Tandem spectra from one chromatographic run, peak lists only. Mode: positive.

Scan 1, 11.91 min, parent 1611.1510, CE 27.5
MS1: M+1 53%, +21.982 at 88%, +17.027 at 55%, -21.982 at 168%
184.074/100; 146.982/85; 651.536/81; 652.543/61; 835.595/52; 834.599/48; 1570.739/40; 775.526/37; 1471.006/37; 573.575/35; 265.964/24; 237.191/23; 204.345/22; 152.732/18; 125.659/17; 131.989/17

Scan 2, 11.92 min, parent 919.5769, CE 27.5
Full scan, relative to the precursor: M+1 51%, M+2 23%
651.536/100; 146.982/72; 775.522/34; 91.950/33; 834.591/25; 86.097/16; 322.356/12; 629.550/12; 182.831/10; 166.997/10; 151.910/9; 565.194/9; 153.112/9; 128.908/9

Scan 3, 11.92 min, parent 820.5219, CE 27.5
184.074/100; 86.097/5

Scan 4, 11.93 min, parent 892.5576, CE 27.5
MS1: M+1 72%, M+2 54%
651.533/100; 146.982/83; 775.526/32; 86.097/26; 91.954/24; 91.948/24; 834.605/20; 738.664/13; 506.780/12; 369.662/11; 88.034/10

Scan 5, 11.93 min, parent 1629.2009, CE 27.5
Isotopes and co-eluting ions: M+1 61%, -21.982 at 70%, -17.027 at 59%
146.982/100; 651.532/89; 652.539/81; 783.542/73; 1029.605/68; 1304.056/65; 915.581/61; 184.073/61; 1079.439/61; 399.646/51; 209.483/46; 131.461/36; 112.967/28; 116.252/26

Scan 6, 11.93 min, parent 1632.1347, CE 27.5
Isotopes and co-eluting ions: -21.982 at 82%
651.539/100; 184.074/99; 146.982/57; 652.546/53; 775.526/41; 477.800/36; 278.968/33; 805.915/33; 376.706/28; 286.947/27; 306.416/27; 152.119/26; 277.496/26; 147.102/20; 145.575/19; 151.325/17; 125.253/16

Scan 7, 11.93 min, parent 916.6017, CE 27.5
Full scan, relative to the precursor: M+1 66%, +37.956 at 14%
146.982/100; 651.538/99; 91.953/53; 86.097/43; 775.504/22; 663.544/20; 519.356/18; 365.715/18; 453.185/16; 548.203/16; 465.886/15; 184.202/15; 539.017/15; 165.096/15

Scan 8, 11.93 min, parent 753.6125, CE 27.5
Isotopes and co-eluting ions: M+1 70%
184.074/100; 91.951/11; 359.720/3; 661.876/3; 300.851/3; 86.097/3; 212.072/3; 82.946/2

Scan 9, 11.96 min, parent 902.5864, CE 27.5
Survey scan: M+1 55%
651.535/100; 146.982/80; 775.527/36; 86.097/35; 834.601/23; 629.553/22; 491.257/5; 91.951/4; 188.009/2; 71.073/2; 469.271/2

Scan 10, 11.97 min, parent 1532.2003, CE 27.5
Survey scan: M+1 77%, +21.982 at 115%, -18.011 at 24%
184.074/100; 146.983/8; 834.596/8; 835.760/7; 629.540/6; 1039.948/6; 106.441/5; 110.590/5; 238.196/5

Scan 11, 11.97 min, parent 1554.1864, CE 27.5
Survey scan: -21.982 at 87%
146.982/100; 651.535/92; 834.595/88; 1110.658/71; 683.501/57; 753.921/56; 505.638/55; 648.156/55; 304.277/50; 360.650/50; 311.657/50; 235.738/36; 135.775/32; 117.834/30; 123.513/29; 153.182/28; 131.065/27; 113.806/26; 112.728/24

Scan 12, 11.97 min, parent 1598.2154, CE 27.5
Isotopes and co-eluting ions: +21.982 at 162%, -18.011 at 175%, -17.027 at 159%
184.074/100; 1443.616/12; 675.374/11; 938.823/10; 835.426/10; 880.322/10; 596.837/9; 487.891/9; 353.687/9; 299.996/8; 360.667/8; 309.023/8; 255.208/7; 282.297/7; 172.323/7; 180.168/7; 147.793/5; 125.221/5

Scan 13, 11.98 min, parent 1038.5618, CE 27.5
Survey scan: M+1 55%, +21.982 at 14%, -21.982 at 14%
651.531/100; 91.952/74; 775.526/64; 834.593/63; 146.982/49; 86.097/26; 555.414/19; 719.662/16; 348.156/16; 665.182/16; 418.862/16; 178.116/14; 194.242/14

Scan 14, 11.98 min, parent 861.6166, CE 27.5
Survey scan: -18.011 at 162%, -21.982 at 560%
146.982/100; 678.548/48; 86.097/46; 91.949/31; 184.074/23; 73.007/21; 835.343/21; 380.059/19; 596.822/18; 83.008/17; 150.881/17

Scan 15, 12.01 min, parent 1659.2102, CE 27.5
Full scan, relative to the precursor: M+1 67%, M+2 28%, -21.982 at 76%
663.535/100; 146.981/79; 499.868/42; 355.324/37; 261.888/32; 184.075/29; 146.909/22

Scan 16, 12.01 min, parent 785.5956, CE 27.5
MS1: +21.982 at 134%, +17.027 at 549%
184.074/100; 91.950/15; 185.077/10; 86.096/7; 162.957/4; 175.082/3; 221.889/3; 450.953/3; 588.286/3; 410.217/3; 76.988/2; 77.963/2; 59.068/2

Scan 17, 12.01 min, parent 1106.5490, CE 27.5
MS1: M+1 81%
91.951/100; 651.531/78; 146.982/40; 775.534/33; 834.592/27; 616.133/24; 629.552/24; 719.296/22; 215.944/21; 695.277/21; 172.057/21; 414.827/18; 274.960/18

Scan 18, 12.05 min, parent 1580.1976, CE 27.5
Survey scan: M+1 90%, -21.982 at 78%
768.594/100; 651.536/88; 709.517/87; 146.982/75; 834.603/56; 184.073/51; 1575.353/42; 1009.791/39; 341.225/29; 313.954/28; 335.503/28; 266.317/27; 146.040/19; 122.827/17

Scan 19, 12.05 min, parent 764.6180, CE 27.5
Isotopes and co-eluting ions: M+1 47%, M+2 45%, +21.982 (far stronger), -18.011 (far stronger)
184.074/100; 91.951/28; 236.793/6; 287.224/6; 119.070/5; 327.936/5; 328.652/5

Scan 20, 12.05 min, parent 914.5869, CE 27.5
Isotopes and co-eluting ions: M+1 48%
663.534/100; 146.982/40; 787.525/29; 86.097/26; 846.604/18; 641.548/7; 91.954/7; 184.075/6; 355.321/6; 91.948/4; 241.186/3; 252.060/3; 278.777/2; 393.453/2; 307.263/2

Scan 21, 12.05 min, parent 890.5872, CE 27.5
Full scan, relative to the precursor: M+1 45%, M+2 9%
146.982/100; 639.535/65; 91.954/56; 86.097/33; 763.524/29; 91.948/25; 822.598/19; 617.551/16; 653.884/10; 417.316/10; 154.067/10; 259.973/9

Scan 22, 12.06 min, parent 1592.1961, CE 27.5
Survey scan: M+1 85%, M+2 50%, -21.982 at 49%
709.524/100; 1412.878/77; 747.214/61; 146.981/59; 282.337/57; 1024.260/57; 449.882/56; 235.085/43; 187.529/41; 184.981/37; 195.719/36; 126.466/31; 115.444/28; 110.834/28

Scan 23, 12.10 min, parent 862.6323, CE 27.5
184.074/100; 86.097/15; 146.983/10; 735.532/8; 91.954/8; 660.289/5; 162.956/5; 483.337/5; 842.159/5; 724.061/5; 705.939/5; 88.082/4

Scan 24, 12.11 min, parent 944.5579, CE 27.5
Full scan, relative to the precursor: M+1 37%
146.983/100; 625.514/96; 91.949/63; 91.955/38; 89.060/34; 86.097/32; 242.069/31; 386.399/30; 190.245/27; 99.055/27

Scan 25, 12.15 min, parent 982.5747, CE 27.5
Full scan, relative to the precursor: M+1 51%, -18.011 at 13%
663.533/100; 146.983/57; 91.949/48; 91.955/44; 846.600/43; 787.530/41; 86.097/32; 830.511/23; 916.378/22

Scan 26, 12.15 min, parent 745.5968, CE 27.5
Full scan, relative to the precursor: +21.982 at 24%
184.074/100; 91.951/14; 185.078/8; 86.097/6; 604.534/5; 683.726/4; 170.838/3; 91.957/3

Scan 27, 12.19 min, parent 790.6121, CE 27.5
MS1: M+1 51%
184.074/100; 86.096/6; 186.078/3; 91.955/2; 91.949/2

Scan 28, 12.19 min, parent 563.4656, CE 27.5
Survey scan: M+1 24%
563.464/100; 91.952/39; 335.181/36; 326.381/31; 241.846/27; 84.925/25

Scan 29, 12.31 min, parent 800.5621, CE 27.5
184.074/100; 86.097/4

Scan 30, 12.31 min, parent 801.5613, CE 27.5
184.074/100; 185.078/12; 86.097/4

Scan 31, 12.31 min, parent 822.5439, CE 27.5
146.982/100; 184.074/98; 639.535/50; 86.097/35; 617.553/21; 763.528/10; 822.538/8; 465.240/3; 95.086/3; 81.070/3; 109.102/3; 71.059/3; 167.980/2; 71.086/2; 91.950/2

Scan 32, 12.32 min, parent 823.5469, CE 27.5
146.982/100; 184.074/90; 640.538/47; 86.097/33; 618.556/17; 185.077/11; 764.533/10; 823.547/7; 639.534/6; 147.986/4; 87.100/3; 95.086/3; 81.070/3; 91.950/2; 67.054/2

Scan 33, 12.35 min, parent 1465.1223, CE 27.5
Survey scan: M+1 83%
639.536/100; 146.982/74; 264.270/62; 763.527/38; 822.595/31; 186.077/29; 204.088/29; 617.550/27; 282.278/10; 126.055/10; 296.319/9; 973.634/9; 779.622/9; 138.055/9; 360.869/8; 131.995/8; 363.005/7

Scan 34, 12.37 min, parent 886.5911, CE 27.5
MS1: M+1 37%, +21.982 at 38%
91.950/100; 146.982/95; 759.527/76; 635.536/71; 86.097/53; 703.559/37; 554.039/28; 357.795/27; 195.012/26; 437.725/25; 258.118/25; 207.093/22

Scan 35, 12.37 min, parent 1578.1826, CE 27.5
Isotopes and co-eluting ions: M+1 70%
184.074/100; 1407.390/22; 1057.276/19; 672.884/17; 377.844/16; 242.089/13; 167.774/12; 243.926/12; 175.760/11; 167.758/10; 128.238/10; 125.279/9

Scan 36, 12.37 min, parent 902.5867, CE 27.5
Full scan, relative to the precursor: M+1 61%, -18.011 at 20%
91.953/100; 651.530/92; 146.983/48; 323.051/31; 267.202/29; 437.762/29; 188.061/25; 102.965/25; 329.990/25; 64.007/21

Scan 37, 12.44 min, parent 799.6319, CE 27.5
184.074/100; 185.077/19; 186.078/12; 86.097/5; 91.949/3

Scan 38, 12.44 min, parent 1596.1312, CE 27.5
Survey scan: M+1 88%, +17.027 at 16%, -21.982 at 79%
1198.806/100; 639.539/94; 822.602/76; 763.532/73; 184.075/68; 1197.797/48; 146.982/45; 1527.934/42; 796.520/31; 1214.751/29; 759.529/28; 696.097/25; 350.447/24; 352.061/24; 367.622/22; 378.543/20; 205.611/18; 144.032/13

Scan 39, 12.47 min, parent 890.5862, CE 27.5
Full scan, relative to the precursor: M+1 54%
146.982/100; 639.533/88; 763.524/41; 86.097/35; 184.074/32; 822.603/29; 617.551/24; 91.952/12; 779.624/4; 334.863/4; 261.083/4; 372.273/4; 204.005/4

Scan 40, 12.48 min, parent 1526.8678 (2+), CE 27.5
1197.805/100; 1526.871/33; 1508.888/20; 1305.789/11; 352.063/10; 994.725/6; 1992.251/6; 1001.249/6; 854.640/6; 1110.363/6; 832.670/5; 1466.410/5; 588.067/4; 406.943/4; 427.193/4

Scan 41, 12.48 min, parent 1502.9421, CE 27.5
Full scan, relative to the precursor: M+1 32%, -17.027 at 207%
204.087/100; 186.077/52; 264.269/48; 265.273/33; 126.055/21; 205.091/21; 144.066/17; 631.623/17; 138.056/15; 632.629/10; 187.080/10; 206.093/9; 1394.058/8; 630.607/8; 410.354/8; 290.089/7; 148.318/7; 514.626/7; 112.656/7; 127.060/7; 276.989/7; 277.166/7

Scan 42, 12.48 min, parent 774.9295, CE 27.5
184.074/100; 164.008/20; 120.966/19; 352.062/18; 731.495/11; 185.078/10; 633.522/10; 463.221/7; 91.954/7; 307.300/6; 186.079/5; 95.086/5; 81.070/3; 633.864/3; 162.999/3; 753.761/3; 97.065/2; 107.086/2; 79.054/2; 246.957/2; 71.085/2

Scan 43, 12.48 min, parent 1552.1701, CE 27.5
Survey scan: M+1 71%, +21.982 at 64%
184.074/100; 1495.818/13; 1267.027/11; 380.417/9; 259.133/8; 384.582/8; 262.402/8; 322.153/7; 147.447/6; 156.073/6; 124.999/6; 182.957/6

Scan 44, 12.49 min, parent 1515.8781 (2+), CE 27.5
1197.800/100; 1198.798/36; 1526.879/12; 1508.845/9; 1627.281/6; 1642.501/6; 352.064/6; 1852.322/6; 708.226/5; 244.169/5; 244.142/4; 384.345/4; 338.527/4

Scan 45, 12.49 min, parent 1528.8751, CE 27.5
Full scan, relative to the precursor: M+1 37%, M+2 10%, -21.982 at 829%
1198.807/100; 1199.809/95; 1197.778/38; 204.088/27; 352.063/25; 1216.680/24; 846.167/23; 594.592/21; 443.720/21; 1193.060/20; 442.253/18; 290.747/18; 156.689/17; 112.993/15

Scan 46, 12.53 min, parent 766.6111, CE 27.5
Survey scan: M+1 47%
184.074/100; 86.097/3

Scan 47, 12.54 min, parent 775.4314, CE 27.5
184.074/100; 352.063/46; 91.952/32; 120.967/25; 164.009/22; 732.494/18; 185.077/12; 317.355/7; 262.330/7; 120.004/6

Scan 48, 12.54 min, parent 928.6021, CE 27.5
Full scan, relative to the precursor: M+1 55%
677.550/100; 146.982/63; 801.543/34; 86.097/28; 91.954/26; 860.615/24; 655.569/22; 91.948/22; 310.276/14; 113.110/11

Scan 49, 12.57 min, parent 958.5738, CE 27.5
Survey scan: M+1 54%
146.982/100; 91.953/82; 639.532/67; 86.097/37; 617.555/35; 822.565/31; 763.527/28; 433.361/26; 174.861/25; 477.963/22; 116.058/20; 144.875/20

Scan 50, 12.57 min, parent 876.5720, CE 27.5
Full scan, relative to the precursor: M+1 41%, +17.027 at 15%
146.982/100; 91.952/67; 86.097/50; 184.075/35; 625.509/30; 749.550/28; 625.586/23; 808.583/18; 517.704/18; 462.860/16; 428.366/16; 251.029/15; 122.900/15; 146.025/14

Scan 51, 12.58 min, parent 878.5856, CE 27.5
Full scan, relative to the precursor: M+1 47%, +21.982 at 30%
146.982/100; 627.533/62; 91.950/33; 751.521/32; 86.097/30; 810.591/29; 605.551/23; 91.955/23; 807.931/19; 562.765/17

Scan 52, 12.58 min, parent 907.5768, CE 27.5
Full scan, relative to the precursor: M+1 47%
146.982/100; 639.528/100; 428.218/50; 91.952/50; 657.519/49; 103.897/41; 141.142/37

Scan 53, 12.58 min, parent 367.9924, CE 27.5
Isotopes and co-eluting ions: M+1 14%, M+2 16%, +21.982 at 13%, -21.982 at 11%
91.953/100; 134.068/65; 50.000/55; 53.892/49

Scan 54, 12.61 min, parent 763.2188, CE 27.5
184.074/100; 185.078/6; 86.097/4

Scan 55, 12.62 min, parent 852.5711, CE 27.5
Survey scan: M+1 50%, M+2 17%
146.982/100; 601.517/52; 184.074/40; 86.097/39; 725.510/33; 784.580/29; 579.535/25; 91.955/16; 91.949/12; 284.228/9; 468.384/9; 631.368/8; 171.039/7; 459.915/7; 273.832/7; 60.011/6

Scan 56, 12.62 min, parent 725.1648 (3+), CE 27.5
299.062/100; 359.027/89; 1207.404/68; 2065.844/65; 239.097/56; 737.732/53; 340.551/43; 382.620/43; 355.398/41; 301.938/36; 170.802/35; 213.873/34

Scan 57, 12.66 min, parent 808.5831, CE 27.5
146.982/100; 625.587/92; 86.097/63; 184.074/46; 749.574/33; 603.534/14; 624.573/12; 91.949/6; 465.242/5; 87.100/4; 585.582/4; 91.955/4; 808.581/4; 71.073/4; 514.868/3; 81.070/3; 748.559/3; 83.085/2; 576.332/2; 435.751/2; 377.053/2

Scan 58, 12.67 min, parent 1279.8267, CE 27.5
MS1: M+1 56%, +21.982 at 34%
264.269/100; 91.952/69; 630.621/13; 915.463/12; 969.633/12; 376.905/12; 896.286/11; 282.283/11

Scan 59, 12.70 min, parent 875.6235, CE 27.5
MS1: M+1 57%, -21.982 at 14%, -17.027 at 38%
624.569/100; 184.074/96; 91.954/70; 748.559/49; 91.948/34; 86.097/28; 146.982/22; 807.631/18; 468.665/18; 298.866/17; 123.109/16

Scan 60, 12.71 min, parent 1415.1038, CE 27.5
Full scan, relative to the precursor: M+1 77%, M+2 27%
639.534/100; 146.982/77; 763.519/69; 822.594/45; 1385.793/38; 132.167/32

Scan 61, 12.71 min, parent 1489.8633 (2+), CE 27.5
1171.773/100; 1172.788/86; 665.547/16; 1173.784/16; 495.025/14; 507.147/14; 603.238/14; 356.365/13; 349.049/12; 613.989/12; 412.521/12; 233.532/11; 256.022/11

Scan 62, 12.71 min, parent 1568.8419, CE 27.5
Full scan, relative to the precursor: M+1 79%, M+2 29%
1171.784/100; 1050.440/27; 1219.798/26; 1068.415/25; 856.483/23; 536.204/22; 465.293/22; 800.150/22; 184.073/20; 326.715/19; 175.523/16; 163.355/15; 169.377/14; 119.266/13; 116.009/12

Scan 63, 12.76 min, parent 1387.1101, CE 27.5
735.529/100; 146.982/64; 794.600/43; 968.256/23; 1206.421/22; 1042.748/21; 434.892/21; 1190.699/21; 484.712/20

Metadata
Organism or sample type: Mus musculus
MS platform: Thermo Q Exactive Orbitrap
This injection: treatment: dimethyl fumarate; material: blood plasma; medium: control diet; diet: ctrl; chromatography: Reversed phase; Thermo Acclaim C30 (150 x 2.1mm,3um); sample source: Plasma
Title: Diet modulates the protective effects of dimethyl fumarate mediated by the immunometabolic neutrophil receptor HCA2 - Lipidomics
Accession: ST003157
